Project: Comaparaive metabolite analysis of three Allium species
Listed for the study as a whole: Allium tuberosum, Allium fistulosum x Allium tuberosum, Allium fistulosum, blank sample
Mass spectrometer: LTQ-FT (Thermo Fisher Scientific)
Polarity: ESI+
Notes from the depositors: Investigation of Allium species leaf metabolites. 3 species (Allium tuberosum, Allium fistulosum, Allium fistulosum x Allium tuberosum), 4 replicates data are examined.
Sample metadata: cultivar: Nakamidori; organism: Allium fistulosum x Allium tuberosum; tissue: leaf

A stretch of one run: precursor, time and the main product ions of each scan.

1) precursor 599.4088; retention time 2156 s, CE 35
strong (>30%): 221.141 391.268 427.261 507.310 581.400
medium (5-30%): 203.135 247.192 299.149 365.261 419.278

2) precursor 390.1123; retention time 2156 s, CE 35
strong (>30%): 308.106 372.368
medium (5-30%): 322.228 344.282 354.007 369.778 371.320 375.034 380.968 382.216

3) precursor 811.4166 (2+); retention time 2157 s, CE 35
strong (>30%): 736.615
medium (5-30%): 666.559 679.776 680.559 722.616 737.560 788.109 793.551 1164.551 1165.590

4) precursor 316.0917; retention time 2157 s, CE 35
strong (>30%): 280.339 298.351
medium (5-30%): 250.261 261.145 262.191 273.147 274.767 297.201
weak (<5%): 287.798 301.139

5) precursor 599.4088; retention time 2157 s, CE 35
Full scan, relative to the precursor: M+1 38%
strong (>30%): 221.223 391.293 581.394
medium (5-30%): 203.243 247.168 299.259 365.208 419.441 427.286 507.269

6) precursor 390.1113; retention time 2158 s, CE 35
strong (>30%): 308.018 372.262
medium (5-30%): 297.971 322.300 328.374 334.029 348.868 371.318 374.768 381.881

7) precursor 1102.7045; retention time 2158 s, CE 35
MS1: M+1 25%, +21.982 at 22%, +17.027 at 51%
strong (>30%): 665.269 666.380
medium (5-30%): 485.322 486.281 607.270 647.240 648.260 1044.522 1083.648 1084.693

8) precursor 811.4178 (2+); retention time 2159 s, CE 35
strong (>30%): 679.809 680.596 736.317 737.033
medium (5-30%): 665.993 722.658 788.074 1065.518 1164.505 1165.546

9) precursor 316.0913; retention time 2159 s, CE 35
strong (>30%): 298.321
medium (5-30%): 148.159 249.934 260.971 262.085 273.280 275.057 279.901 295.177 306.795

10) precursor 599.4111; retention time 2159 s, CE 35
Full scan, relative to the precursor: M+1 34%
strong (>30%): 221.150 391.286 507.267 581.405
medium (5-30%): 203.235 247.145 299.200 419.368 427.319 563.448

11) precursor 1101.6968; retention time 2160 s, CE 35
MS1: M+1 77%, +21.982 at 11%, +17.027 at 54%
strong (>30%): 665.226 666.329 1084.540
medium (5-30%): 485.325 486.293 647.298 648.303 892.488 1044.607 1083.691

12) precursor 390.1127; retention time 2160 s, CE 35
strong (>30%): 307.961 372.304
medium (5-30%): 297.940 299.796 346.114 347.089 354.219 359.867 371.366 375.683

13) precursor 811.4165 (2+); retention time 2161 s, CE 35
strong (>30%): 680.063 736.600
medium (5-30%): 666.050 680.987 722.375 737.580 787.848 788.601 1164.548 1165.539

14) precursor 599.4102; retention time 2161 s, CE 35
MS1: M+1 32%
strong (>30%): 221.120 391.294 507.393 581.309
medium (5-30%): 203.152 247.162 299.154 419.304 427.311 563.373

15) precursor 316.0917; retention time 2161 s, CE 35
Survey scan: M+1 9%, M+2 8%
strong (>30%): 298.267
medium (5-30%): 174.970 212.211 242.271 250.258 260.968 280.312 288.200 297.316
weak (<5%): 273.314

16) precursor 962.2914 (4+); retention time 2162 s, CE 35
strong (>30%): 879.438 917.086 1003.840 1091.908 1124.926
medium (5-30%): 572.079 846.409 1037.473 1118.367 1162.487

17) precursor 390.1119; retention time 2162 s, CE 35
strong (>30%): 307.961 322.021 371.371 372.267
medium (5-30%): 305.014 343.148 344.089 346.395 349.043 381.079

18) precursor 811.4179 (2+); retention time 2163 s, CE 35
strong (>30%): 680.065 736.614
medium (5-30%): 666.146 681.014 722.644 737.501 788.135 1065.537 1164.515 1165.506

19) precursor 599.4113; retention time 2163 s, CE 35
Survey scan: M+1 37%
strong (>30%): 221.180 507.372 581.401
medium (5-30%): 203.167 209.218 247.239 299.216 391.306 419.258 427.222

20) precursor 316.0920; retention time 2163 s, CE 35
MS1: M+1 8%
strong (>30%): 280.288 298.335
medium (5-30%): 212.252 260.298 261.093 273.242 288.221 296.073 300.788 301.876

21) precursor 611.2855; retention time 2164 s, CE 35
strong (>30%): 397.288 398.288 448.220 449.237 578.237
medium (5-30%): 195.106 366.261 399.278 437.187 450.210

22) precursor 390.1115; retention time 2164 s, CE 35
strong (>30%): 307.942 343.947 371.674 372.314 375.902
medium (5-30%): 322.160 353.222 354.365 358.277 375.010

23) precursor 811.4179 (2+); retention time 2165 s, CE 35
strong (>30%): 680.110 736.578
medium (5-30%): 680.982 722.666 737.572 787.815 788.546 1065.431 1164.552 1165.546

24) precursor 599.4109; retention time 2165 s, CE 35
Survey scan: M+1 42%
strong (>30%): 221.143 581.328
medium (5-30%): 203.121 247.215 299.295 365.371 391.212 419.339 427.354 507.257

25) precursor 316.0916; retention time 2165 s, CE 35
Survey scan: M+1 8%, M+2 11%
strong (>30%): 298.319
medium (5-30%): 150.989 169.132 212.202 250.205 251.289 258.321 261.158 288.119 297.202

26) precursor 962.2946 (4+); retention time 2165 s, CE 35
strong (>30%): 879.415 1003.847 1091.939 1125.025
medium (5-30%): 846.303 917.127 1037.408 1096.365 1118.450 1162.464

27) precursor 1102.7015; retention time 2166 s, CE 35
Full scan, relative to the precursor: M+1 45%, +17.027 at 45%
strong (>30%): 665.284 666.365
medium (5-30%): 485.300 486.300 647.258 648.334 892.530 1044.345 1083.742 1084.723

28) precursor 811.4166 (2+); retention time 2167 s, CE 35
strong (>30%): 680.118 736.376 737.043 788.118
medium (5-30%): 666.055 681.049 722.606 801.840 1164.538 1165.531

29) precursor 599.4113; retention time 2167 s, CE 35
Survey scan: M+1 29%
strong (>30%): 221.241 391.365 427.261 507.378
medium (5-30%): 203.111 247.198 299.287 419.422 563.441 581.405

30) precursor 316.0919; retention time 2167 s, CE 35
strong (>30%): 298.336
medium (5-30%): 212.223 242.215 261.125 262.248 288.224 297.117
weak (<5%): 274.902 279.721 310.753

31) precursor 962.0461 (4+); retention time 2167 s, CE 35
strong (>30%): 879.421 917.123 1091.887 1124.897
medium (5-30%): 572.197 846.374 1003.798 1037.531 1118.886 1162.547

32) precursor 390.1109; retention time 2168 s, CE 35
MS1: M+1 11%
strong (>30%): 307.968 322.098 343.126 371.196 372.246
medium (5-30%): 297.895 343.930 348.368 354.283 374.944

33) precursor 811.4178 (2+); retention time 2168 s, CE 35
strong (>30%): 680.103 736.623
medium (5-30%): 666.489 680.988 722.607 737.523 788.054 1065.515 1164.548 1165.580

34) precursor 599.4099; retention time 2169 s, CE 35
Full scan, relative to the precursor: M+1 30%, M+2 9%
strong (>30%): 221.137 507.367 581.480
medium (5-30%): 203.221 247.186 299.249 365.304 391.399 419.438 427.318

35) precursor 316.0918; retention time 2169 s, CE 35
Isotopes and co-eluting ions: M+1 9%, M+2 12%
strong (>30%): 242.241 261.121 273.131 279.025
medium (5-30%): 212.099 265.048 269.725 274.830 301.204 308.211

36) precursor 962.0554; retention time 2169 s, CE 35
strong (>30%): 473.075 572.225 817.373 846.392 879.204 917.032
medium (5-30%): 745.767 834.252 836.092 867.331

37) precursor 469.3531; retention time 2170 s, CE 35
strong (>30%): 366.092 425.048 426.077 451.027 452.963 454.087
medium (5-30%): 353.188 355.160 388.277 451.856

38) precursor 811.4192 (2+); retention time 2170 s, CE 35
strong (>30%): 680.101 736.341 737.054 788.051
medium (5-30%): 665.792 681.055 722.702 1065.602 1164.504 1165.546

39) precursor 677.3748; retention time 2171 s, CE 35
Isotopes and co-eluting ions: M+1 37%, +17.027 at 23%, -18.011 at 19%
strong (>30%): 559.185
medium (5-30%): 455.151 585.686 631.190 635.182 649.891 658.549 659.380 661.290 669.641

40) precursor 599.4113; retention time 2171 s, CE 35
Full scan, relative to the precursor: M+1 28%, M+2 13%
strong (>30%): 221.187 391.317 581.378
medium (5-30%): 203.125 247.287 299.210 365.287 419.258 427.374 507.356

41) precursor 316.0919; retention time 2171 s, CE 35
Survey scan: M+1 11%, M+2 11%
strong (>30%): 261.038 280.229 297.351
medium (5-30%): 176.189 242.286 268.063 272.900 277.193 279.318 287.343

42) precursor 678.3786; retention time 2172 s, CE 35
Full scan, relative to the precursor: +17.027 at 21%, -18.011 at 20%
strong (>30%): 548.862 558.793 559.890 573.483 632.024 659.763 660.466 662.953
medium (5-30%): 566.807 623.619

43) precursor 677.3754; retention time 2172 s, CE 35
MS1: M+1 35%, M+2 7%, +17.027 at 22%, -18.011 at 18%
strong (>30%): 558.930 659.120
medium (5-30%): 353.272 423.266 515.260 528.818 542.888 631.130 635.825 654.669

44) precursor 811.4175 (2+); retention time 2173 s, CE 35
strong (>30%): 679.815 680.500 736.308 737.059
medium (5-30%): 666.581 722.720 788.116 1065.464 1164.502 1165.534

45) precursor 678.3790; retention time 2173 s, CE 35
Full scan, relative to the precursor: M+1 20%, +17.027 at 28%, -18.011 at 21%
strong (>30%): 535.513 559.281 573.468 598.318 631.868 660.094
medium (5-30%): 512.131 548.675 568.009 645.721

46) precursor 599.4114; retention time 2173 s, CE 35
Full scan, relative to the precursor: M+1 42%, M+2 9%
strong (>30%): 221.125 391.330 581.462
medium (5-30%): 203.182 247.212 287.280 299.279 419.242 427.365 507.452

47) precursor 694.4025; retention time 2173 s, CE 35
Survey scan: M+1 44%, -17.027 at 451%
strong (>30%): 353.233 497.248 514.838 659.079 676.515
medium (5-30%): 335.188 442.101 514.026 647.826 673.002

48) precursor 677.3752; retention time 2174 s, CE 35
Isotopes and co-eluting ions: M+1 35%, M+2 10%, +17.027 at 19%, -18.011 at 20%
strong (>30%): 353.327 497.188 558.640 659.004 659.657
medium (5-30%): 376.661 559.241 569.305 577.431 631.359

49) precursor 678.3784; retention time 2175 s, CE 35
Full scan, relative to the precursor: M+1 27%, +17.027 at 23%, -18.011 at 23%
strong (>30%): 548.810 558.861 573.105 573.765 660.337
medium (5-30%): 514.990 524.205 632.106 650.727 663.240

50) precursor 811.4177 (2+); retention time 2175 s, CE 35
strong (>30%): 680.064 736.589
medium (5-30%): 666.513 681.010 737.593 787.930 788.615 1164.595 1165.515 1221.520

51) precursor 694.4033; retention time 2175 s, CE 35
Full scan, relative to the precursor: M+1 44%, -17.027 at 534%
strong (>30%): 353.227 497.299 514.837 659.103
medium (5-30%): 335.242 426.933 441.895 514.076 673.051 676.404

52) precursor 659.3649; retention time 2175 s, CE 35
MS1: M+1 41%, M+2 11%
strong (>30%): 335.217 351.236 369.274 443.299 461.293 479.253
medium (5-30%): 377.319 387.231 419.250 497.222

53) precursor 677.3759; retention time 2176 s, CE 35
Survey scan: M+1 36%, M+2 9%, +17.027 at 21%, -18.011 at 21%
strong (>30%): 497.232 558.980 659.157
medium (5-30%): 261.174 353.242 515.314 536.434 553.363 632.865 654.283

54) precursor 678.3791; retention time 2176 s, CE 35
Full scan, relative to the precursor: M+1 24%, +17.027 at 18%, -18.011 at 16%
strong (>30%): 537.390 548.890 559.130 573.387 660.381
medium (5-30%): 513.134 591.257 647.252 663.324 669.179

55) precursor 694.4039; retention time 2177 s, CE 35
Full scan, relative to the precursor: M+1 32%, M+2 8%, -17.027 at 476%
strong (>30%): 353.201 442.012 497.231 659.237
medium (5-30%): 335.285 514.294 515.026 672.965 673.626 676.188

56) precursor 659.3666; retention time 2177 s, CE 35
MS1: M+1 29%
strong (>30%): 335.320 351.280 369.297 443.284 461.309 479.298
medium (5-30%): 333.265 377.348 405.374 497.341

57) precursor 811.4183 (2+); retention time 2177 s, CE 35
strong (>30%): 680.087 736.593
medium (5-30%): 681.022 722.583 737.489 787.834 788.615 793.096 1164.500 1165.552

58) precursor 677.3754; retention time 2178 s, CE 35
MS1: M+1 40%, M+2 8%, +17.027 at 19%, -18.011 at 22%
strong (>30%): 558.670 659.296
medium (5-30%): 335.222 353.048 465.402 497.356 552.924 559.543 596.674 658.617

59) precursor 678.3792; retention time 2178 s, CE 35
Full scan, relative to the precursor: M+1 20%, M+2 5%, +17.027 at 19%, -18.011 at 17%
strong (>30%): 542.987 548.808 558.501 559.332 568.065 573.378 632.531 659.480 660.685 663.182

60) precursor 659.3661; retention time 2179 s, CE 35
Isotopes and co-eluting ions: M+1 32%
strong (>30%): 335.326 351.245 369.359 377.344 443.358 461.249 479.307 497.288
medium (5-30%): 333.242 419.261

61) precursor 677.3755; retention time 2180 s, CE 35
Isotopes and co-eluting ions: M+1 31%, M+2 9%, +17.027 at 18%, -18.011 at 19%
strong (>30%): 558.858 659.401
medium (5-30%): 353.171 497.376 515.459 519.536 567.456 602.196 630.968 658.729

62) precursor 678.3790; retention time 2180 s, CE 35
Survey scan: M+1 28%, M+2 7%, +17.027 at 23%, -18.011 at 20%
strong (>30%): 549.080 559.030 573.893 660.183
medium (5-30%): 522.927 568.386 573.224 596.773 662.233 662.906

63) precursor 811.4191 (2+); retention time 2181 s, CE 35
strong (>30%): 680.072 736.622
medium (5-30%): 666.069 681.008 722.556 737.551 788.163 1065.484 1164.555 1165.540

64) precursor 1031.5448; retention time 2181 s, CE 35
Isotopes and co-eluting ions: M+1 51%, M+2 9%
strong (>30%): 838.807 858.423 869.542 875.782 906.916 944.346 947.858 979.871
medium (5-30%): 851.460 995.606

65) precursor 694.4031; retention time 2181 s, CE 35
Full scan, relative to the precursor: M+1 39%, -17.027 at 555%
strong (>30%): 353.270 497.298 659.108 673.260 676.115
medium (5-30%): 261.270 335.201 515.316 534.755 648.008

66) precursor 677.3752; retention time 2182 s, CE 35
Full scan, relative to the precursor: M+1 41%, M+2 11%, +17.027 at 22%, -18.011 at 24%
strong (>30%): 497.375 558.497 559.375 622.893 629.463 659.121
medium (5-30%): 504.473 524.104 586.260 660.270

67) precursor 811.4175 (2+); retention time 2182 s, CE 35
strong (>30%): 679.819 680.509 736.344 737.053 1164.526
medium (5-30%): 666.049 722.633 788.065 801.648 1165.556

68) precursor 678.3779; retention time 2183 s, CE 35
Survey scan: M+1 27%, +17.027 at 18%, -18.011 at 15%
strong (>30%): 559.006 559.981 573.415 660.033
medium (5-30%): 515.876 549.558 631.927 633.494 635.454 652.425

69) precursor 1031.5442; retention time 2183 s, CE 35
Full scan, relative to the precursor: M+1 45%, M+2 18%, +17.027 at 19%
strong (>30%): 719.873 722.818 869.435 977.601 995.865 1013.651
medium (5-30%): 646.216 686.006 694.423 731.316

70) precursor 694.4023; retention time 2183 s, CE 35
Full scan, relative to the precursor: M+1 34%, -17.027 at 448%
strong (>30%): 442.001 673.121
medium (5-30%): 427.122 497.214 553.511 648.088 659.188 675.873 676.587 683.586

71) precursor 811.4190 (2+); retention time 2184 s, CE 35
strong (>30%): 680.082 736.583
medium (5-30%): 665.846 681.074 722.360 737.475 788.117 1065.495 1164.560 1165.527

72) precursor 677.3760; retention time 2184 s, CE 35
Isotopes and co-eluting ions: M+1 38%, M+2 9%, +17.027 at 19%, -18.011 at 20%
strong (>30%): 558.426 559.278 659.351
medium (5-30%): 441.757 485.938 535.476 542.733 658.560 663.104 664.957

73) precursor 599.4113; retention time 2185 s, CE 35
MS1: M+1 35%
strong (>30%): 221.150 391.344 507.348
medium (5-30%): 203.188 247.229 299.260 419.341 427.264 563.471 581.436

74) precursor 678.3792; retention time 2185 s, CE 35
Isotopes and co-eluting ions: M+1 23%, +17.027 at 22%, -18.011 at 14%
strong (>30%): 524.017 548.851 558.809 660.358
medium (5-30%): 536.825 552.922 559.736 598.132 632.183 663.128

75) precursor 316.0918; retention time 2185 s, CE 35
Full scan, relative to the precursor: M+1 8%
strong (>30%): 298.307
medium (5-30%): 260.994 263.282 279.331
weak (<5%): 195.140 250.301 252.232 268.156 270.256 273.060

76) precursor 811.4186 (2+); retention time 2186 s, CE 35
strong (>30%): 680.130 736.613
medium (5-30%): 666.051 681.047 723.099 737.475 788.083 793.185 1164.552 1165.618

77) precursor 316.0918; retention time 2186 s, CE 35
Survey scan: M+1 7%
strong (>30%): 280.206 298.310
medium (5-30%): 242.286 263.247 297.691
weak (<5%): 221.161 252.168

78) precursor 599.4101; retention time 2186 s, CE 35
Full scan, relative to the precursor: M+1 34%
strong (>30%): 221.126 391.218 507.412 581.345
medium (5-30%): 203.173 247.204 299.296 365.169 419.363 427.287

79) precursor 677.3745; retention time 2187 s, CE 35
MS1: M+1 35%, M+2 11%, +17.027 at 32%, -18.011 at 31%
strong (>30%): 559.056 659.499
medium (5-30%): 548.584 567.338 628.802 634.057 645.922 653.570 660.622 663.300

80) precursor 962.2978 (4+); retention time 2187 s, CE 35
strong (>30%): 879.371 916.980 1037.476 1091.861 1124.826
medium (5-30%): 360.011 472.961 846.297 1003.767 1162.617

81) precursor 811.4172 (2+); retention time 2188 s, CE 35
strong (>30%): 679.889 736.577
medium (5-30%): 665.992 680.592 722.367 723.068 737.524 788.145 1164.537 1165.521

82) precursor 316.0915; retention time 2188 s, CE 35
strong (>30%): 298.159
medium (5-30%): 263.210
weak (<5%): 242.260

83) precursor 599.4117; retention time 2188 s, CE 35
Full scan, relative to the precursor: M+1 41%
strong (>30%): 221.160 507.286 581.431
medium (5-30%): 203.209 299.278 365.246 391.219 419.350 427.284 563.424

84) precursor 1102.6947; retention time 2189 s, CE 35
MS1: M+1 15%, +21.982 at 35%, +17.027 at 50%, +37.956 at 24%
strong (>30%): 485.279 665.295 666.264 1084.571
medium (5-30%): 486.278 647.333 648.262 892.498 1044.469 1083.653

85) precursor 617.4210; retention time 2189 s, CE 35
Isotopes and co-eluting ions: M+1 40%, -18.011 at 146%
strong (>30%): 525.414
medium (5-30%): 221.161 581.427 599.313
weak (<5%): 197.150 209.158 225.210 299.188 364.330 511.477

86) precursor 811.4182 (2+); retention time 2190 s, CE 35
strong (>30%): 680.043 736.600
medium (5-30%): 665.814 681.007 722.626 737.512 787.825 788.629 1164.522 1165.548

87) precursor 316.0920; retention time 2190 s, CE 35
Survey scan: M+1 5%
strong (>30%): 280.216 298.112
medium (5-30%): 263.191

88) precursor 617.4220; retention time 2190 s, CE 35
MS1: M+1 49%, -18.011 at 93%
strong (>30%): 525.418
medium (5-30%): 221.111 581.341 599.349
weak (<5%): 225.107 233.238 299.248 364.251 377.198 507.344

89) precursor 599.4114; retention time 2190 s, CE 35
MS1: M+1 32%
strong (>30%): 221.213 391.374 507.346 581.325
medium (5-30%): 203.185 207.162 247.202 299.217 419.361 427.352

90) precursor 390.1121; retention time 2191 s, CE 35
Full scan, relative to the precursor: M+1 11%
strong (>30%): 308.106 348.973 372.358
medium (5-30%): 165.206 322.268 328.305 330.818 344.057 366.743 371.316

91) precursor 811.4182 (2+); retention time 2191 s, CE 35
strong (>30%): 680.079 736.581
medium (5-30%): 666.513 722.677 737.486 787.882 788.596 1065.487 1164.550 1165.544

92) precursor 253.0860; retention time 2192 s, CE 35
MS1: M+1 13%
strong (>30%): 151.101
medium (5-30%): 129.082 221.030 225.015 238.159
weak (<5%): 102.981 167.012 196.975 211.955 239.068

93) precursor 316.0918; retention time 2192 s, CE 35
strong (>30%): 280.330 298.197
medium (5-30%): 263.288

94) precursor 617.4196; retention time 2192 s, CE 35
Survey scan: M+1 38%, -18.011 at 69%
strong (>30%): 525.312
medium (5-30%): 221.061 599.449
weak (<5%): 207.065 225.170 299.276 364.321 511.198 581.546 598.830

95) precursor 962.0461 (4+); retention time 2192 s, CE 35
strong (>30%): 879.293 916.968 1091.699 1124.776
medium (5-30%): 572.106 846.318 1003.777 1037.460 1096.139 1118.870

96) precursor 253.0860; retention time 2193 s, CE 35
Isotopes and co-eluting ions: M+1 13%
strong (>30%): 151.037
medium (5-30%): 152.013 197.149 225.186 238.166
weak (<5%): 157.129 185.065 186.171 210.238 239.295

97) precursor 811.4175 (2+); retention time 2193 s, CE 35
strong (>30%): 679.779 680.508 736.311 737.020
medium (5-30%): 666.106 722.639 788.115 801.707 1164.530 1165.540

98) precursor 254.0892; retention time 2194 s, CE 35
strong (>30%): 151.071 152.132
medium (5-30%): 104.122 129.164 130.154 198.109 226.061 239.242
weak (<5%): 185.071 217.008

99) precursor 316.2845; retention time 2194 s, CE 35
strong (>30%): 280.308 298.086
medium (5-30%): 263.186

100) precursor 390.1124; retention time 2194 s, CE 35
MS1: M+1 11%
strong (>30%): 307.986 348.999 372.244
medium (5-30%): 167.885 322.129 328.377 343.275 354.324 358.909 366.938

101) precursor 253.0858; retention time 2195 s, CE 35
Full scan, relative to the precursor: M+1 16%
strong (>30%): 151.078
medium (5-30%): 102.964 128.890 185.120 238.111 239.175
weak (<5%): 124.083 166.092 209.075 225.101

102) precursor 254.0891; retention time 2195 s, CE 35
strong (>30%): 151.003 152.120 239.196
medium (5-30%): 129.130 130.095 180.133 226.023
weak (<5%): 168.125 207.055 238.107

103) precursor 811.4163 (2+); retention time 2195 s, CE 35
strong (>30%): 680.108 736.606
medium (5-30%): 681.003 722.406 723.200 737.469 787.800 788.606 1164.495 1165.512

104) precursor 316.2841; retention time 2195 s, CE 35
strong (>30%): 280.201 298.133
medium (5-30%): 263.217

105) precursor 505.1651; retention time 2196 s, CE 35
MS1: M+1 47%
strong (>30%): 253.104 473.183 487.188
medium (5-30%): 414.705 446.214 459.053 488.885 490.022 490.817
weak (<5%): 495.558

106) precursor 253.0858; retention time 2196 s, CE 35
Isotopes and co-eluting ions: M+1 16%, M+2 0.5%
strong (>30%): 150.968
medium (5-30%): 129.047 152.132 225.075 238.183
weak (<5%): 179.078 190.223

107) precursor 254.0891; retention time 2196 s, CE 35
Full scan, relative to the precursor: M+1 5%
strong (>30%): 150.959 152.076
medium (5-30%): 129.015 130.104 153.182 186.119 226.193 239.158
weak (<5%): 179.100 240.250

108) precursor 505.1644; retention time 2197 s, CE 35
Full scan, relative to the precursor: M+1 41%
strong (>30%): 253.112
medium (5-30%): 473.025 487.160 489.044
weak (<5%): 413.286 417.287 486.305 490.070

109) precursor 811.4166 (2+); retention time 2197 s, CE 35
strong (>30%): 680.086 736.584
medium (5-30%): 666.031 681.040 722.645 737.490 788.123 793.684 1164.518 1165.518

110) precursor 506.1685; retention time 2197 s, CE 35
strong (>30%): 253.197 254.157 469.788 473.701 487.509 489.975 490.892
medium (5-30%): 267.242 323.152 475.949

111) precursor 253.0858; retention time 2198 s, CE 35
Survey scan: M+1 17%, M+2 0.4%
strong (>30%): 151.060
medium (5-30%): 197.140 225.126 238.171 239.241
weak (<5%): 152.028 167.014 183.102

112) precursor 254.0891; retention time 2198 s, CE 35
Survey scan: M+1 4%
strong (>30%): 151.057 152.034
medium (5-30%): 129.019 153.059 198.074 226.147 239.194 240.087
weak (<5%): 182.166 186.176

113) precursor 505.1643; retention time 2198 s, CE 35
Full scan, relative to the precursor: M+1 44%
strong (>30%): 253.183 445.296 473.048 487.178 488.952
medium (5-30%): 281.307 413.214 486.479 489.812 490.845

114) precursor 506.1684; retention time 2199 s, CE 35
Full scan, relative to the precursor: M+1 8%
strong (>30%): 253.124 254.096
medium (5-30%): 474.029 488.313

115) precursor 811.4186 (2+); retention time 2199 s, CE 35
strong (>30%): 680.079 736.578
medium (5-30%): 666.103 680.953 723.141 737.488 788.103 793.168 1164.539 1165.616

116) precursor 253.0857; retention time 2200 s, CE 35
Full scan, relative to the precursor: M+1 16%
strong (>30%): 151.098
medium (5-30%): 225.151 238.134
weak (<5%): 102.998 167.208 179.029 181.968 197.175 210.210 239.215

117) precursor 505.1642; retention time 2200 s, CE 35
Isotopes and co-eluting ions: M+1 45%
strong (>30%): 253.149
medium (5-30%): 237.254 273.024 309.222 368.829 449.340 473.067 486.313 487.214 489.140

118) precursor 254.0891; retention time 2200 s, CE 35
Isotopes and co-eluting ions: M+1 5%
strong (>30%): 151.151 152.105
medium (5-30%): 128.966 153.141 186.216 198.248 211.124 239.040 240.140
weak (<5%): 168.216
